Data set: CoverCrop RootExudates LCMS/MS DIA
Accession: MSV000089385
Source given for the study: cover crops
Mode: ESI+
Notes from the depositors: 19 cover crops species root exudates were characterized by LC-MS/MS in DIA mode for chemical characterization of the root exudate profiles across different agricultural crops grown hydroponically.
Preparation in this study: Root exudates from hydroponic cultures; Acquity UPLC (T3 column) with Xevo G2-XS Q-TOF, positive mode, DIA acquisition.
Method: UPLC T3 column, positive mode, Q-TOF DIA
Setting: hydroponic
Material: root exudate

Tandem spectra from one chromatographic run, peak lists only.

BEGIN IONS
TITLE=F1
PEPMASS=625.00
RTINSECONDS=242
133.086 5
146.060 5
333.188 6
347.168 6
355.201 12
377.214 5
391.193 7
459.280 3
481.261 100
481.483 4
482.265 20
483.267 4
495.241 5
497.236 6
507.315 20
508.318 5
619.414 12
620.417 4
END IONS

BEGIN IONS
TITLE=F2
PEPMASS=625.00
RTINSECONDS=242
120.081 5
133.087 4
146.060 10
333.188 6
347.168 5
355.201 25
356.205 6
377.214 5
391.193 7
481.261 100
481.483 4
482.265 21
483.267 4
495.241 4
497.235 7
507.314 17
508.317 4
619.414 10
END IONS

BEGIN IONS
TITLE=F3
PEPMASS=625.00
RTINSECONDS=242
89.060 4
103.054 5
105.070 5
120.081 8
133.086 6
146.060 17
333.188 6
355.201 45
356.205 10
377.214 6
391.193 7
459.280 5
481.261 100
482.267 19
495.240 5
497.235 10
507.314 13
619.415 11
END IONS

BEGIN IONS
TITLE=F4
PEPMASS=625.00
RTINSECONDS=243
89.060 4
103.054 4
105.070 4
120.081 7
128.051 4
133.086 5
146.060 15
355.202 38
356.205 9
377.214 5
459.280 4
481.262 100
482.267 18
483.270 3
495.240 4
497.235 9
507.314 7
619.415 6
END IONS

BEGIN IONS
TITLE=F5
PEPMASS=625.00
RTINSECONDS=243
103.054 3
105.070 4
120.081 6
128.050 3
133.086 4
146.060 13
268.133 3
355.202 31
356.205 8
377.214 3
459.280 3
481.261 100
482.265 16
483.270 3
495.241 4
497.235 7
507.315 5
619.415 3
END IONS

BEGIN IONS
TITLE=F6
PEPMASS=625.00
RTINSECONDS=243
103.054 4
105.070 4
120.081 7
128.050 3
133.086 3
146.060 16
192.066 3
222.128 3
250.123 3
268.133 4
355.202 36
356.205 10
481.261 100
482.265 18
495.241 5
497.235 5
507.314 5
619.415 3
END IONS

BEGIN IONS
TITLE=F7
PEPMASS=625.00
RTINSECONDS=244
103.054 10
105.070 11
120.081 19
128.051 10
146.060 45
166.086 7
192.066 7
222.128 8
250.122 8
268.133 10
355.202 97
356.205 28
481.261 100
482.265 20
495.241 8
497.236 7
507.315 17
619.414 7
END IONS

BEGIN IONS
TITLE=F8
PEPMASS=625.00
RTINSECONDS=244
103.054 10
105.070 12
120.081 20
128.050 10
131.050 6
146.060 48
147.064 6
166.086 7
192.065 8
222.128 8
250.123 8
268.133 10
355.202 100
356.205 30
481.261 44
482.265 9
507.315 17
619.414 6
END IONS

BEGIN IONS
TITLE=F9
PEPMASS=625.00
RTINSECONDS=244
103.054 10
105.070 11
120.081 20
128.050 10
131.050 6
146.060 47
147.064 6
166.086 8
192.066 8
222.128 8
250.123 9
268.133 10
296.129 6
355.202 100
356.205 30
481.262 15
507.315 13
619.414 6
END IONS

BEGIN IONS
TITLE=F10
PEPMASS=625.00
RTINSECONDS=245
103.054 10
105.070 12
120.081 21
128.050 10
131.050 6
146.060 49
147.064 6
166.086 7
192.066 8
222.128 8
250.123 9
268.133 10
296.128 6
336.225 6
355.202 100
356.205 30
507.314 6
565.283 8
END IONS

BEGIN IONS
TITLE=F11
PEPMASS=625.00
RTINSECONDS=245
103.054 11
105.070 13
120.081 23
128.050 11
131.050 7
146.060 55
147.064 7
166.086 8
192.066 9
222.128 9
250.123 9
254.118 6
268.134 12
296.128 7
336.226 6
355.203 100
356.205 34
565.283 9
END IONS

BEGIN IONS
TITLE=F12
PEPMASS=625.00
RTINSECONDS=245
103.054 10
105.070 11
120.081 20
128.050 10
131.050 6
146.060 47
147.064 6
166.086 7
192.066 8
222.128 8
250.123 8
254.117 5
268.133 11
296.128 6
336.225 3
355.201 100
356.204 19
565.283 7
END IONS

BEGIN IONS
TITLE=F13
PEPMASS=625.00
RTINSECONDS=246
103.054 8
105.070 10
120.081 18
128.050 9
131.050 5
146.060 38
147.064 3
166.086 7
192.065 7
222.128 7
250.122 7
254.118 5
268.133 9
296.128 5
355.201 100
356.204 20
357.211 2
565.282 6
END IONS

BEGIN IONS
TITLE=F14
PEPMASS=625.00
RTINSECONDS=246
103.054 6
105.070 7
120.081 13
128.050 7
131.050 4
146.060 29
147.064 4
166.086 5
192.065 5
222.128 6
250.122 6
254.117 3
268.133 7
296.128 4
355.201 100
356.204 22
357.208 2
565.282 5
END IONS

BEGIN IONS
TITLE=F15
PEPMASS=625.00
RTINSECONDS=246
103.054 5
105.070 6
120.081 10
128.050 5
131.050 3
146.060 24
147.064 3
166.086 4
192.065 4
222.128 4
250.122 4
254.117 3
268.133 5
296.128 3
355.202 100
356.206 21
565.282 6
END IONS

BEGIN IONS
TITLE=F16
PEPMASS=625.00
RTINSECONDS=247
103.054 9
105.070 11
120.081 19
128.051 9
131.050 6
146.060 44
147.064 5
166.086 7
192.066 8
222.128 8
250.123 8
254.118 5
268.133 9
296.128 6
355.202 100
356.205 29
565.284 20
566.287 5
END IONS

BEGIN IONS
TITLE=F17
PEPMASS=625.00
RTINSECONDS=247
103.054 8
105.070 9
112.112 7
120.081 17
128.051 8
132.045 7
146.060 34
149.023 8
160.040 9
192.066 6
250.123 7
268.133 8
355.202 100
356.205 24
391.194 9
565.283 40
566.287 10
619.414 9
END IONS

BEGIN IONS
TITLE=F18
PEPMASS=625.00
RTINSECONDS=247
91.054 7
105.070 9
112.112 14
120.081 18
128.057 8
132.045 17
146.060 26
149.024 17
160.039 22
207.065 7
355.201 76
356.205 17
391.193 17
475.324 10
565.283 100
566.287 25
581.256 7
619.414 16
END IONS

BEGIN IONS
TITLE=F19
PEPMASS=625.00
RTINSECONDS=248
112.112 11
120.081 8
132.045 16
146.060 8
149.023 14
160.039 21
207.066 5
355.202 21
356.207 5
391.194 11
475.325 9
553.261 8
565.282 100
566.286 24
567.287 6
581.256 6
606.383 6
619.413 7
END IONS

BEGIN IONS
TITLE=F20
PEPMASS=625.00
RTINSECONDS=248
112.112 10
120.081 6
132.045 14
149.023 14
160.040 19
207.065 5
338.211 5
355.202 9
391.195 8
475.325 10
553.262 11
565.283 100
566.286 26
567.287 5
579.262 5
581.257 7
593.243 5
606.383 6
END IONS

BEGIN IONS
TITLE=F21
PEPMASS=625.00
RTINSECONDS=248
112.112 14
132.045 12
149.023 22
160.040 17
207.066 8
291.084 8
338.212 11
340.227 7
355.202 7
391.196 9
475.325 19
553.261 12
565.283 100
566.286 25
579.261 7
581.258 7
593.242 8
606.383 11
END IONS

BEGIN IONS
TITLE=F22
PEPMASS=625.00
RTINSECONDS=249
91.054 11
112.112 24
120.081 13
132.045 12
149.023 38
160.040 16
207.065 13
291.084 14
338.211 20
340.227 24
391.194 14
461.272 13
475.325 45
553.261 15
565.283 100
566.286 25
593.242 12
606.383 19
END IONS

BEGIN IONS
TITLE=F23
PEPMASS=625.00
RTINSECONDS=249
91.054 23
112.112 55
120.081 25
149.023 83
207.066 29
291.084 29
338.212 32
340.227 80
391.194 37
449.199 21
461.271 21
475.325 100
476.328 25
556.274 25
565.283 91
566.286 26
606.383 40
609.308 27
END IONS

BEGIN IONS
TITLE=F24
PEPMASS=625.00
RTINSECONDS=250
91.055 21
112.112 48
120.081 24
149.024 77
201.048 21
207.066 27
279.095 19
291.084 26
303.178 19
340.227 100
341.231 21
391.193 32
449.200 23
475.325 71
556.274 24
565.284 34
606.383 33
609.309 22
END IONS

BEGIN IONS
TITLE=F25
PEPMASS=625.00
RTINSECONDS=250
91.054 17
112.112 43
115.054 17
120.081 22
149.023 70
207.066 23
291.084 26
340.227 100
341.231 22
391.194 25
435.219 17
449.201 18
451.253 17
475.325 36
525.287 48
539.267 20
556.272 19
606.382 21
END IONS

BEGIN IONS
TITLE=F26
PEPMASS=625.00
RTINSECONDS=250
91.055 12
112.112 30
115.055 11
120.081 14
149.023 54
207.066 17
291.084 23
303.179 11
340.227 75
341.230 16
391.194 17
435.220 16
449.200 14
525.288 100
526.292 23
539.267 22
556.273 12
606.384 12
END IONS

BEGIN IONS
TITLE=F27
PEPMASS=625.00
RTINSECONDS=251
112.112 13
120.081 7
133.086 7
149.023 34
201.048 5
207.065 7
291.084 14
303.178 6
340.227 34
341.230 7
377.213 5
391.194 8
435.219 7
449.201 8
525.287 100
526.291 23
539.266 13
541.262 8
END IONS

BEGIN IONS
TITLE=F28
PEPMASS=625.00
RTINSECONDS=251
112.112 7
133.087 6
149.024 25
207.066 5
291.084 10
303.178 4
340.227 20
341.231 4
377.215 5
391.194 5
435.220 5
449.200 5
503.307 4
525.288 100
526.292 23
527.293 4
539.267 9
541.262 8
END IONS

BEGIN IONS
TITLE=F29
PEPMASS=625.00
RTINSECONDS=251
112.112 5
133.086 6
149.024 17
207.066 4
291.085 7
340.227 14
341.231 3
377.215 5
391.194 4
435.220 4
449.200 3
503.306 4
525.288 100
525.520 3
526.292 22
527.293 4
539.267 7
541.262 8
END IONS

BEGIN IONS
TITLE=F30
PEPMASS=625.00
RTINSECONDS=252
89.060 3
112.112 4
133.086 6
149.024 12
207.065 3
291.084 5
340.227 11
377.214 6
391.193 4
435.219 4
449.200 3
503.305 4
525.288 100
525.520 3
526.291 22
527.294 4
539.267 6
541.262 8
END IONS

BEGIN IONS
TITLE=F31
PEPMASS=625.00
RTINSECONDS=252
89.060 3
112.112 4
133.086 6
149.024 8
291.084 3
340.227 13
341.231 3
377.214 8
391.193 5
435.219 6
449.199 3
503.306 4
525.288 100
525.519 4
526.291 22
527.293 5
539.267 6
541.262 8
END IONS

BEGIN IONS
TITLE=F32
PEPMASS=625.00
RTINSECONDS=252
112.112 4
133.086 6
149.023 6
303.178 3
335.109 3
340.227 21
341.231 5
377.214 9
391.194 7
435.219 7
449.199 3
503.306 4
525.288 100
525.520 3
526.291 22
527.293 4
539.267 5
541.262 8
END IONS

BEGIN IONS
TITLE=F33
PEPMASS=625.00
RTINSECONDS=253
112.112 3
133.086 6
149.023 5
177.112 3
303.177 3
340.227 27
341.230 7
377.214 9
391.193 7
435.219 7
449.199 3
503.306 4
525.287 100
525.519 4
526.291 23
527.293 4
539.267 4
541.261 8
END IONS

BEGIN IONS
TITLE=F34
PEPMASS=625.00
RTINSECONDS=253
89.060 4
112.112 4
133.086 9
149.023 5
177.112 3
303.178 3
340.227 31
341.230 7
377.214 11
391.193 7
435.219 6
449.198 3
503.306 6
525.287 100
526.292 19
527.295 5
539.266 4
541.261 12
END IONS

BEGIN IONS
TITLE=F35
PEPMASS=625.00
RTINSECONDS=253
89.060 4
133.086 7
149.024 3
177.112 3
340.227 13
341.230 3
377.214 10
391.194 5
435.221 3
503.306 5
525.287 100
526.292 17
527.299 5
539.267 3
541.262 10
542.265 2
END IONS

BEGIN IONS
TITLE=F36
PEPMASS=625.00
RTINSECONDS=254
112.112 4
133.086 7
149.023 12
215.053 5
335.111 8
377.214 19
391.193 15
421.239 6
435.219 9
503.305 4
525.287 100
526.291 22
527.292 4
539.266 10
541.261 8
553.246 5
609.308 4
620.398 9
END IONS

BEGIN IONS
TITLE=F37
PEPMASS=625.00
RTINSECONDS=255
112.112 12
149.023 35
207.066 9
215.053 14
335.111 21
377.214 42
391.193 43
405.172 8
421.240 20
435.219 21
449.200 10
525.287 100
526.291 22
539.267 14
541.261 9
553.246 9
609.308 18
620.398 21
END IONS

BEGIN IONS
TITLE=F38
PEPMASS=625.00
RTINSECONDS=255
112.112 26
121.029 25
149.023 100
207.066 24
215.053 35
335.113 51
377.215 98
378.217 16
391.194 99
392.198 19
405.173 21
421.240 59
435.220 39
449.200 18
525.288 67
609.309 59
610.312 16
620.399 45
END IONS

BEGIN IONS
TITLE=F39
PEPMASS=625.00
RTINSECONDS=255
112.112 21
121.029 31
149.024 100
204.981 22
207.066 24
215.053 29
335.112 43
363.068 20
377.215 100
378.218 18
391.194 70
405.174 17
421.241 51
435.220 27
525.287 14
609.309 61
610.313 17
620.399 35
END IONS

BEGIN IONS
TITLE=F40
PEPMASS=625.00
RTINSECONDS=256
112.112 16
121.029 33
149.023 100
204.981 25
207.065 22
215.053 24
335.113 34
357.018 14
363.069 22
377.214 86
378.217 14
391.193 44
421.240 29
429.049 15
435.218 17
609.308 56
610.312 14
620.398 34
END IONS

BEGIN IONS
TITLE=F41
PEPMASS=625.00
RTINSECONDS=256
112.112 13
121.028 34
149.023 100
204.981 25
207.066 22
215.053 19
335.115 25
357.018 16
363.069 22
365.121 18
377.214 61
385.971 14
391.193 30
421.240 13
429.049 17
609.309 55
610.312 15
620.399 38
END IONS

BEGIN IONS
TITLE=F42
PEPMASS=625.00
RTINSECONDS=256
112.112 14
121.029 35
149.023 100
204.981 27
207.065 21
215.053 19
335.116 19
357.019 18
363.068 23
365.121 36
377.214 42
385.971 15
391.193 27
429.049 19
609.308 54
610.312 15
620.398 45
621.402 15
END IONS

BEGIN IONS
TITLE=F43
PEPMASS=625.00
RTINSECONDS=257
112.112 14
121.029 34
149.023 100
204.981 25
207.065 22
215.053 19
335.120 17
357.018 17
363.069 24
365.121 60
377.214 33
385.972 14
391.194 29
429.049 20
609.309 56
610.312 15
620.398 50
621.401 16
END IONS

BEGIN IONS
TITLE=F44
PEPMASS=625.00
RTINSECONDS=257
112.112 16
121.029 33
149.023 100
204.981 25
207.065 20
215.053 20
335.120 17
357.018 16
363.069 22
365.120 83
377.214 35
385.971 15
391.194 32
429.049 20
609.309 67
610.311 18
620.399 54
621.403 18
END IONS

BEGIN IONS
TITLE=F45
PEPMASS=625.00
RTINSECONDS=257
112.112 15
121.029 33
149.023 100
204.981 24
207.066 20
215.053 19
335.125 21
357.018 16
363.069 23
365.121 95
366.124 16
377.214 40
391.193 26
429.049 20
609.308 83
610.313 23
620.399 51
621.402 16
END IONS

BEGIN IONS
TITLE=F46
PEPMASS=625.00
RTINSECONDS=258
121.028 34
144.081 16
149.023 100
204.981 24
207.066 21
215.053 18
335.127 23
357.018 16
363.068 34
365.120 98
366.124 16
377.214 35
385.972 14
391.193 17
429.049 19
609.308 89
610.312 25
620.398 42
END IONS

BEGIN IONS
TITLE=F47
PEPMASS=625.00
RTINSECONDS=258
121.029 35
149.023 100
204.981 23
207.066 20
215.053 17
335.125 20
357.019 15
358.259 16
363.069 48
365.121 92
366.125 15
377.215 23
429.049 17
508.299 20
609.309 69
610.313 18
620.399 39
621.403 13
END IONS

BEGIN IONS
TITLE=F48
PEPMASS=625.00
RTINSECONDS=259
121.029 36
149.023 100
184.133 12
204.981 22
207.065 22
215.053 14
335.121 18
357.018 14
358.259 19
363.069 59
365.121 96
366.124 16
385.972 12
429.049 17
508.299 27
609.309 42
620.399 51
621.402 16
END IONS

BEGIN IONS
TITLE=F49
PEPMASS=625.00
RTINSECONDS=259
112.112 11
121.029 30
149.023 88
204.981 19
207.066 19
311.183 11
335.116 14
357.018 11
358.258 14
363.069 45
365.121 100
366.125 17
385.972 11
429.049 13
508.299 26
609.309 20
620.399 64
621.403 21
END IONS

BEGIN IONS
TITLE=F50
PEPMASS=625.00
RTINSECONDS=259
112.112 9
121.028 19
148.075 8
149.023 60
204.981 14
207.065 14
311.183 11
335.112 10
358.258 8
363.068 24
365.121 100
366.124 16
429.049 8
435.220 8
508.299 19
609.308 9
620.398 62
621.401 19
END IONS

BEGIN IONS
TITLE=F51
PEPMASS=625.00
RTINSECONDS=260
112.112 7
121.028 9
133.054 5
148.076 12
149.023 30
204.981 6
207.065 8
285.129 5
311.183 8
335.111 8
363.069 8
365.121 100
366.124 17
435.220 8
475.325 9
508.299 12
620.399 45
621.402 15
END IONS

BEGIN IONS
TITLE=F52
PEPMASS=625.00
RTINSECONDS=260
112.112 5
121.029 4
121.065 4
133.053 6
148.076 15
149.024 14
204.981 5
207.065 4
311.182 5
335.111 6
365.121 100
366.124 18
435.219 6
475.325 7
508.299 8
569.312 5
620.399 31
621.402 10
END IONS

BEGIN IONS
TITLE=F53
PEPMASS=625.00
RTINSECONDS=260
112.112 5
117.059 4
121.065 5
133.053 6
148.076 17
149.023 11
204.981 7
311.183 4
335.110 6
365.121 100
365.314 4
366.124 19
435.219 4
475.324 5
508.299 7
569.314 15
620.399 27
621.402 9
END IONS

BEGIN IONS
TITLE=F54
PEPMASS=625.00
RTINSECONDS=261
112.112 5
121.065 6
133.053 8
148.076 21
149.024 14
204.981 12
311.183 6
335.110 6
357.019 5
365.121 100
366.125 17
385.972 6
429.050 6
508.299 13
569.315 38
570.318 10
620.399 34
621.403 11
END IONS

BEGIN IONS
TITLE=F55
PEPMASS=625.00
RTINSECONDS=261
121.065 10
133.053 14
148.076 38
149.023 23
204.981 20
311.183 13
335.110 9
357.019 9
365.120 100
366.124 16
385.972 11
429.049 10
508.299 29
569.314 96
570.317 24
585.288 11
620.399 49
621.402 16
END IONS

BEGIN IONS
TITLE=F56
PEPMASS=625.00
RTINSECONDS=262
117.059 8
121.065 11
133.052 14
148.076 39
149.024 17
204.981 15
296.148 10
311.183 12
363.069 8
365.121 16
385.972 8
429.050 8
508.299 22
569.314 100
570.317 25
585.288 12
620.399 30
621.402 10
END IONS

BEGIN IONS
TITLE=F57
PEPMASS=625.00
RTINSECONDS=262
117.058 10
121.065 12
133.053 17
148.076 46
149.024 18
204.981 15
296.148 11
311.183 11
357.019 7
363.069 11
385.972 8
429.050 8
508.299 16
569.314 100
570.318 24
585.288 11
620.399 26
621.402 9
END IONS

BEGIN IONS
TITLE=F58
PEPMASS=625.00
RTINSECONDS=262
117.058 8
121.065 10
133.053 14
148.076 37
149.024 19
204.981 15
296.147 11
311.183 11
357.019 8
363.069 12
385.972 9
429.050 9
508.299 11
569.314 100
570.317 25
585.288 11
620.399 25
621.402 8
END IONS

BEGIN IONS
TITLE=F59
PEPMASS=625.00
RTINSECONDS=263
133.053 7
148.076 19
149.024 16
197.042 6
204.981 13
296.147 12
311.183 9
357.019 7
363.069 11
385.972 8
429.049 8
508.299 9
569.314 100
570.317 26
571.320 6
585.288 11
620.399 20
621.401 6
END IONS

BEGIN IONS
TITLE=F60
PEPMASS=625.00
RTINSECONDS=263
133.086 5
148.076 8
149.024 13
184.133 8
197.042 5
204.981 11
296.147 10
311.183 8
335.110 6
357.019 6
363.069 10
385.972 6
429.049 7
508.299 9
569.315 100
570.318 20
585.288 15
620.399 14
END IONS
